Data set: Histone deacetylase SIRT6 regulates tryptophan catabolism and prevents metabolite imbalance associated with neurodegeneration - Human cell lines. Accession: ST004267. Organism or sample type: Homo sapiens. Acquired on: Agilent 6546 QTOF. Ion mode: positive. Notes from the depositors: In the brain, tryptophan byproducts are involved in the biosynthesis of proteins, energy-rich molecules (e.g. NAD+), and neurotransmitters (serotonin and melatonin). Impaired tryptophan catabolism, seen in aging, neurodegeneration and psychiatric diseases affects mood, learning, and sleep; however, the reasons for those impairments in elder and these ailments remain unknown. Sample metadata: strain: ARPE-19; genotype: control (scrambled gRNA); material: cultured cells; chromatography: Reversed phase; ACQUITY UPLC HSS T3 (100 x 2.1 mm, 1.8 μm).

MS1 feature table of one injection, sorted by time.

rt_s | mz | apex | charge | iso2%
213 | 468.111 | 2.0e4 | - | -
213 | 231.170 | 1.6e4 | - | -
215 | 281.051 | 8.5e4 | 1 | -
215 | 275.043 | 4.4e4 | - | -
215 | 220.060 | 3.6e4 | - | -
215 | 268.127 | 3.3e4 | - | -
215 | 123.069 | 3.1e4 | - | -
215 | 180.016 | 3.0e4 | - | -
215 | 788.045 | 1.7e4 | - | -
215 | 60.081 | 1.5e4 | - | -
215 | 766.063 | 1.4e4 | - | -
216 | 317.110 | 5.1e4 | 1 | -
216 | 253.118 | 3.2e4 | - | -
216 | 251.077 | 2.6e4 | - | -
216 | 273.059 | 2.3e4 | - | -
216 | 424.171 | 1.8e4 | - | -
216 | 339.009 | 1.5e4 | - | -
217 | 249.127 | 1.4e5 | 1 | 5
217 | 227.102 | 5.4e4 | 1 | -
217 | 174.112 | 4.3e4 | - | -
217 | 151.035 | 2.5e4 | - | -
217 | 192.066 | 2.0e4 | - | -
217 | 359.643 | 1.7e4 | - | -
217 | 285.051 | 1.4e4 | - | -
218 | 161.018 | 1.3e5 | 1 | -
218 | 203.139 | 1.1e5 | 1 | -
218 | 249.084 | 6.2e4 | - | -
218 | 231.074 | 2.5e4 | - | -
218 | 218.977 | 1.8e4 | - | -
218 | 348.170 | 1.8e4 | - | -
218 | 210.074 | 1.7e4 | - | -
218 | 676.961 | 1.6e4 | - | -
220 | 243.074 | 5.0e4 | - | -
220 | 206.139 | 2.2e4 | - | -
220 | 228.120 | 2.1e4 | - | -
220 | 185.042 | 1.9e4 | - | -
220 | 265.056 | 1.6e4 | - | -
221 | 551.966 | 1.3e5 | - | -
221 | 231.084 | 9.6e4 | 1 | -
221 | 573.948 | 6.1e4 | 1 | -
221 | 182.079 | 5.7e4 | - | -
221 | 82.945 | 5.5e4 | - | -
221 | 138.906 | 4.2e4 | - | -
221 | 595.930 | 3.2e4 | 1 | -
221 | 96.922 | 2.8e4 | - | -
222 | 234.079 | 4.6e4 | - | -
222 | 160.097 | 3.8e4 | - | -
222 | 140.904 | 2.8e4 | - | -
222 | 197.042 | 1.7e4 | - | -
223 | 255.131 | 2.6e4 | - | -
223 | 283.073 | 2.2e4 | - | -
223 | 187.094 | 2.1e4 | - | -
225 | 277.128 | 5.7e4 | 1 | -
225 | 399.173 | 5.6e4 | - | -
225 | 401.189 | 2.4e4 | - | -
225 | 180.063 | 2.4e4 | - | -
225 | 312.130 | 2.1e4 | - | -
225 | 186.149 | 2.0e4 | - | -
226 | 59.049 | 7.4e4 | - | -
226 | 135.102 | 3.4e4 | - | -
226 | 117.091 | 3.4e4 | - | -
226 | 452.260 | 2.9e4 | - | -
226 | 793.058 | 2.8e4 | 1 | -
226 | 379.999 | 2.3e4 | - | -
226 | 521.148 | 2.2e4 | - | -
226 | 385.197 | 1.9e4 | - | -
226 | 152.128 | 1.8e4 | - | -
226 | 474.242 | 1.7e4 | - | -
226 | 102.091 | 1.7e4 | - | -
226 | 299.091 | 1.6e4 | - | -
226 | 173.058 | 1.4e4 | - | -
227 | 505.174 | 1.3e5 | 1 | -
227 | 300.058 | 1.1e5 | 1 | 34
227 | 322.040 | 7.9e4 | 1 | 34
227 | 780.024 | 7.0e4 | 1 | 9
227 | 771.076 | 6.3e4 | 1 | -
227 | 749.094 | 5.9e4 | 1 | -
227 | 150.049 | 5.7e4 | 2 | -
227 | 477.181 | 5.4e4 | 1 | 14
227 | 243.114 | 4.9e4 | - | -
227 | 280.055 | 4.6e4 | 1 | -
227 | 724.284 | 4.5e4 | - | -
227 | 158.036 | 4.3e4 | 2 | -
227 | 499.164 | 4.1e4 | - | -
227 | 142.061 | 4.0e4 | - | -
227 | 563.132 | 3.9e4 | 1 | 37
227 | 802.006 | 3.5e4 | 1 | -
227 | 202.107 | 3.4e4 | - | -
227 | 702.301 | 3.4e4 | - | -
227 | 746.265 | 2.9e4 | - | -
227 | 335.181 | 2.5e4 | - | -
227 | 390.515 | 2.5e4 | 2 | -
227 | 425.165 | 2.4e4 | - | -
227 | 239.091 | 2.2e4 | - | -
227 | 183.063 | 2.2e4 | - | -
227 | 493.147 | 1.9e4 | - | -
227 | 230.082 | 1.8e4 | - | -
227 | 288.192 | 1.8e4 | - | -
227 | 727.112 | 1.7e4 | - | -
227 | 480.198 | 1.5e4 | - | -
227 | 184.097 | 1.4e4 | - | -
227 | 90.055 | 1.4e4 | - | -
228 | 381.996 | 1.5e4 | - | -
228 | 208.100 | 1.4e4 | - | -
230 | 460.193 | 5.6e4 | - | -
230 | 209.128 | 4.3e4 | 1 | -
230 | 230.600 | 2.7e4 | 2 | -
231 | 211.105 | 2.4e4 | - | -
231 | 406.096 | 1.8e4 | - | -
231 | 342.073 | 1.6e4 | - | -
232 | 184.169 | 8.8e4 | 1 | -
232 | 197.128 | 4.9e4 | - | -
232 | 459.185 | 1.6e4 | - | -
233 | 174.149 | 9.4e4 | 1 | -
233 | 241.116 | 5.4e4 | - | -
233 | 233.095 | 2.6e4 | - | -
233 | 128.143 | 1.5e4 | - | -
235 | 164.037 | 4.7e4 | - | -
236 | 186.019 | 7.3e4 | - | -
236 | 424.163 | 2.8e4 | 2 | -
236 | 126.022 | 2.5e4 | - | -
237 | 527.084 | 5.0e4 | 1 | 13
237 | 274.165 | 2.3e4 | - | -
237 | 549.067 | 2.1e4 | 1 | -
238 | 146.118 | 1.5e4 | - | -
240 | 101.060 | 2.3e4 | - | -
240 | 283.126 | 1.5e4 | - | -
241 | 246.145 | 1.4e5 | 1 | -
241 | 261.144 | 1.2e5 | 1 | -
241 | 243.134 | 2.4e4 | - | -
242 | 247.129 | 9.5e4 | 1 | -
242 | 362.101 | 3.0e4 | 1 | -
242 | 268.127 | 2.1e4 | - | -
243 | 449.223 | 6.7e4 | 1 | -
243 | 281.149 | 6.0e4 | 1 | -
243 | 171.063 | 5.1e4 | - | -
243 | 243.074 | 3.5e4 | 1 | -
245 | 260.160 | 1.4e5 | 1 | -
245 | 628.901 | 2.8e4 | - | -
245 | 618.872 | 1.7e4 | - | -
245 | 282.143 | 1.5e4 | - | -
246 | 259.105 | 3.3e4 | - | -
247 | 488.685 | 1.3e5 | 2 | -
247 | 499.676 | 5.9e4 | 2 | -
247 | 976.362 | 1.5e4 | 1 | -
248 | 244.097 | 1.8e4 | 2 | -
248 | 487.187 | 1.4e4 | - | -
250 | 117.091 | 6.1e4 | - | -
250 | 595.930 | 2.7e4 | 1 | -
250 | 328.093 | 2.2e4 | - | -
250 | 306.112 | 1.8e4 | - | -
251 | 279.134 | 2.5e4 | 1 | -
251 | 65.013 | 2.4e4 | - | -
252 | 176.074 | 8.3e4 | 1 | -
252 | 249.127 | 5.0e4 | 1 | -
252 | 170.081 | 2.8e4 | - | -
252 | 157.092 | 2.7e4 | - | -
253 | 115.039 | 7.6e4 | - | -
253 | 133.050 | 1.8e4 | - | -
253 | 177.013 | 1.6e4 | - | -
253 | 155.031 | 1.6e4 | - | -
255 | 281.113 | 3.5e4 | 1 | -
255 | 332.218 | 1.8e4 | - | -
257 | 417.245 | 6.6e4 | 1 | -
257 | 196.097 | 6.2e4 | 1 | -
257 | 553.206 | 5.5e4 | 2 | -
257 | 247.129 | 2.5e4 | - | -
258 | 59.049 | 1.3e5 | - | -
258 | 255.131 | 3.2e4 | 1 | -
258 | 564.197 | 2.1e4 | 2 | -
258 | 245.090 | 2.0e4 | - | -
258 | 301.125 | 1.9e4 | - | -
260 | 135.102 | 1.0e5 | 1 | -
260 | 152.128 | 8.2e4 | 1 | -
260 | 117.091 | 7.5e4 | - | -
260 | 173.057 | 6.7e4 | 1 | 10
260 | 225.121 | 4.7e4 | 1 | -
260 | 510.007 | 1.4e4 | - | -
261 | 201.073 | 3.6e4 | - | -
261 | 166.159 | 2.9e4 | 1 | -
261 | 244.154 | 1.9e4 | - | -
262 | 567.935 | 1.7e4 | - | -
263 | 332.092 | 5.0e4 | 1 | -
263 | 342.156 | 3.1e4 | 1 | -
263 | 100.112 | 1.9e4 | - | -
263 | 247.113 | 1.6e4 | - | -
265 | 234.079 | 8.5e4 | 1 | -
265 | 211.105 | 2.1e4 | - | -
266 | 370.139 | 4.7e4 | 1 | -
266 | 171.063 | 1.7e4 | - | -
267 | 274.165 | 5.5e4 | 1 | -
267 | 101.060 | 3.3e4 | - | -
267 | 545.952 | 1.8e4 | - | -
270 | 57.070 | 3.4e4 | - | -
272 | 509.005 | 4.7e4 | - | -
272 | 187.094 | 4.6e4 | - | -
272 | 322.137 | 1.7e4 | - | -
273 | 401.203 | 2.8e4 | 1 | -
273 | 640.854 | 1.4e4 | - | -
275 | 208.133 | 1.0e5 | 1 | -
276 | 549.971 | 2.1e4 | - | -
276 | 110.009 | 1.5e4 | - | -
277 | 332.217 | 2.4e4 | 1 | -
277 | 304.150 | 1.7e4 | - | -
278 | 203.139 | 7.4e4 | 1 | -
280 | 269.110 | 3.9e4 | - | -
282 | 344.181 | 1.4e4 | - | -
284 | 243.134 | 6.8e4 | 1 | -
284 | 283.126 | 3.9e4 | 1 | -
284 | 187.058 | 1.5e4 | - | -
285 | 300.191 | 1.9e4 | - | -
285 | 307.165 | 1.5e4 | 1 | -
286 | 436.228 | 2.9e4 | 1 | -
286 | 225.048 | 2.0e4 | - | -
286 | 169.084 | 1.8e4 | - | -
287 | 238.107 | 2.2e4 | - | -
291 | 302.196 | 3.2e4 | 1 | -
291 | 254.117 | 2.4e4 | 1 | -
291 | 161.092 | 1.4e4 | - | -
292 | 264.126 | 7.0e4 | 1 | 5
292 | 146.027 | 2.8e4 | - | -
295 | 275.110 | 2.2e4 | - | -
296 | 254.136 | 5.7e4 | 1 | -
296 | 155.031 | 2.7e4 | - | -
296 | 133.050 | 1.9e4 | - | -
297 | 247.129 | 8.1e4 | - | -
297 | 115.039 | 4.9e4 | - | -
299 | 364.117 | 1.7e4 | - | -
299 | 561.921 | 1.4e4 | - | -
300 | 608.255 | 4.7e4 | 1 | 9
300 | 578.923 | 3.3e4 | - | -
301 | 172.956 | 3.3e4 | - | -
301 | 203.139 | 1.5e4 | - | -
304 | 140.143 | 6.7e4 | 1 | -
304 | 366.166 | 1.4e4 | - | -
305 | 186.058 | 3.7e4 | 1 | -
309 | 146.118 | 4.8e4 | 1 | -
310 | 312.132 | 2.3e4 | 3 | -
311 | 122.097 | 4.4e4 | - | -
312 | 102.091 | 5.6e4 | - | -
312 | 124.073 | 4.2e4 | - | -
314 | 256.175 | 8.8e4 | 1 | -
314 | 277.104 | 5.2e4 | 1 | -
314 | 304.150 | 2.2e4 | - | -
314 | 153.052 | 1.9e4 | - | -
315 | 272.166 | 2.1e4 | 2 | -
317 | 453.343 | 1.0e5 | 1 | -
317 | 182.985 | 4.5e4 | - | -
317 | 348.249 | 2.9e4 | 1 | -
317 | 250.172 | 2.5e4 | - | -
317 | 130.008 | 2.1e4 | - | -
317 | 228.189 | 2.0e4 | - | -
317 | 491.299 | 1.9e4 | - | -
317 | 307.116 | 1.7e4 | - | -
317 | 344.254 | 1.4e4 | 1 | -
319 | 141.031 | 6.5e4 | - | -
319 | 203.139 | 3.7e4 | 1 | -
319 | 141.959 | 3.3e4 | - | -
320 | 135.102 | 7.9e4 | 1 | -
320 | 383.251 | 1.5e4 | - | -
321 | 297.090 | 2.2e4 | 1 | -
322 | 115.075 | 3.0e4 | - | -
325 | 280.961 | 4.7e4 | - | -
325 | 175.108 | 1.7e4 | - | -
326 | 320.124 | 2.7e4 | 1 | -
326 | 351.101 | 1.8e4 | - | -
329 | 247.129 | 4.4e4 | 1 | -
330 | 208.046 | 2.1e4 | - | -
331 | 267.268 | 1.6e4 | - | -
332 | 125.986 | 3.2e4 | - | -
332 | 293.992 | 1.7e4 | - | -
334 | 301.976 | 3.0e4 | - | -
337 | 61.040 | 7.1e4 | - | -
337 | 607.921 | 2.7e4 | - | -
339 | 318.165 | 1.7e4 | 1 | -
339 | 302.207 | 1.6e4 | - | -
339 | 98.096 | 1.4e4 | - | -
341 | 127.039 | 3.3e4 | 1 | -
341 | 104.071 | 1.9e4 | - | -
342 | 169.047 | 4.9e4 | 1 | -
342 | 129.054 | 3.7e4 | 1 | -
342 | 147.065 | 1.7e4 | - | -
342 | 244.154 | 1.6e4 | - | -
342 | 322.488 | 1.4e4 | - | -
344 | 102.091 | 2.2e4 | - | -
345 | 275.110 | 8.6e4 | 1 | -
345 | 73.532 | 6.5e4 | - | -
345 | 83.022 | 1.8e4 | - | -
346 | 276.180 | 8.7e4 | 1 | -
346 | 310.113 | 1.6e4 | - | -
347 | 143.107 | 6.2e4 | 1 | -
347 | 202.086 | 3.7e4 | 1 | -
347 | 285.278 | 2.5e4 | - | -
347 | 264.094 | 1.5e4 | 2 | -
347 | 199.073 | 1.4e4 | - | -
349 | 130.159 | 9.9e4 | 1 | -
350 | 304.150 | 5.3e4 | - | -
350 | 203.139 | 3.1e4 | 1 | -
350 | 143.039 | 2.3e4 | - | -
351 | 61.007 | 4.4e4 | - | -
351 | 74.033 | 1.4e4 | - | -
352 | 253.118 | 1.0e5 | 1 | -
352 | 136.062 | 5.7e4 | - | -
352 | 243.170 | 2.7e4 | - | -
352 | 415.175 | 1.6e4 | - | -
354 | 82.026 | 2.2e4 | - | -
354 | 111.020 | 1.4e4 | - | -
354 | 247.129 | 1.4e4 | - | -
355 | 229.118 | 1.5e4 | - | -
356 | 313.121 | 8.3e4 | 1 | -
356 | 231.120 | 1.5e4 | - | -
360 | 200.035 | 2.1e4 | - | -
360 | 150.058 | 1.6e4 | - | -
361 | 301.474 | 1.0e5 | - | -
361 | 229.154 | 1.0e5 | 1 | -
361 | 483.207 | 2.8e4 | 1 | -
361 | 178.053 | 2.5e4 | - | -
361 | 91.505 | 1.8e4 | - | -
361 | 184.985 | 1.6e4 | - | -
362 | 494.667 | 4.7e4 | 2 | -
362 | 308.692 | 3.2e4 | 2 | -
362 | 257.247 | 3.1e4 | - | -
362 | 505.658 | 1.9e4 | 2 | -
364 | 401.250 | 6.1e4 | 1 | -
364 | 206.154 | 1.4e4 | - | -
365 | 280.129 | 8.2e4 | 1 | -
365 | 359.142 | 2.8e4 | - | -
365 | 217.154 | 2.6e4 | - | -
365 | 450.105 | 2.5e4 | 1 | -
365 | 472.156 | 1.8e4 | - | -
366 | 194.117 | 3.8e4 | - | -
366 | 173.079 | 2.2e4 | - | -
367 | 377.883 | 6.2e4 | 3 | -
367 | 90.507 | 4.8e4 | - | -
367 | 367.126 | 2.0e4 | - | -
367 | 566.321 | 1.5e4 | 2 | -
369 | 244.154 | 1.3e5 | 1 | -
369 | 570.179 | 1.9e4 | 2 | -
370 | 102.091 | 3.4e4 | - | -
370 | 559.188 | 2.8e4 | 2 | -
370 | 82.022 | 1.5e4 | - | -
370 | 276.180 | 1.4e4 | - | -
371 | 294.144 | 1.3e5 | 1 | -
371 | 158.003 | 8.8e4 | - | -
371 | 263.142 | 7.3e4 | 1 | -
371 | 357.087 | 5.2e4 | 1 | -
371 | 158.962 | 2.8e4 | - | -
371 | 200.128 | 1.5e4 | - | -
374 | 321.987 | 5.1e4 | - | -
374 | 223.414 | 3.8e4 | 3 | -
374 | 550.487 | 3.4e4 | - | -
374 | 550.687 | 2.6e4 | - | -
374 | 550.286 | 2.6e4 | - | -
374 | 334.617 | 1.7e4 | - | -
374 | 687.857 | 1.4e4 | - | -
376 | 334.139 | 2.2e4 | - | -
376 | 291.145 | 2.2e4 | - | -
377 | 234.079 | 5.7e4 | 1 | -
377 | 301.171 | 3.0e4 | 2 | -
377 | 239.237 | 2.9e4 | - | -
377 | 181.083 | 2.5e4 | - | -
377 | 245.089 | 1.5e4 | - | -
379 | 144.175 | 3.3e4 | - | -
379 | 317.147 | 2.0e4 | - | -
380 | 140.068 | 1.3e5 | 1 | -
380 | 199.058 | 1.0e5 | - | -
380 | 159.065 | 8.2e4 | - | -
381 | 287.585 | 2.5e4 | 2 | -
382 | 178.134 | 1.0e5 | 1 | -
382 | 448.239 | 7.7e4 | - | -
382 | 447.988 | 7.6e4 | 2 | -
382 | 243.183 | 3.8e4 | - | -
382 | 113.060 | 3.8e4 | - | -
382 | 596.981 | 3.7e4 | 3 | -
382 | 225.110 | 2.1e4 | - | -
382 | 156.042 | 1.6e4 | - | -
384 | 566.888 | 1.3e5 | - | -
384 | 708.358 | 1.1e5 | 2 | -
384 | 567.089 | 9.9e4 | - | -
384 | 566.688 | 8.9e4 | - | -
384 | 708.107 | 8.0e4 | 2 | -
384 | 638.806 | 7.9e4 | 2 | -
384 | 638.555 | 7.1e4 | 2 | -
384 | 567.289 | 6.4e4 | - | -
384 | 511.246 | 5.3e4 | - | -
384 | 511.045 | 4.2e4 | - | -
384 | 182.079 | 4.2e4 | - | -
384 | 244.154 | 3.4e4 | - | -
384 | 567.490 | 3.1e4 | - | -
384 | 585.287 | 3.0e4 | 1 | -
385 | 276.180 | 1.2e5 | - | -
385 | 590.510 | 5.4e4 | - | -
385 | 590.711 | 5.1e4 | - | -
385 | 590.309 | 4.5e4 | - | -
385 | 590.911 | 3.1e4 | - | -
385 | 215.089 | 2.4e4 | - | -
385 | 851.071 | 1.6e4 | 3 | -
385 | 419.188 | 1.4e4 | - | -
386 | 267.134 | 1.4e5 | 1 | -
386 | 441.213 | 9.7e4 | - | -
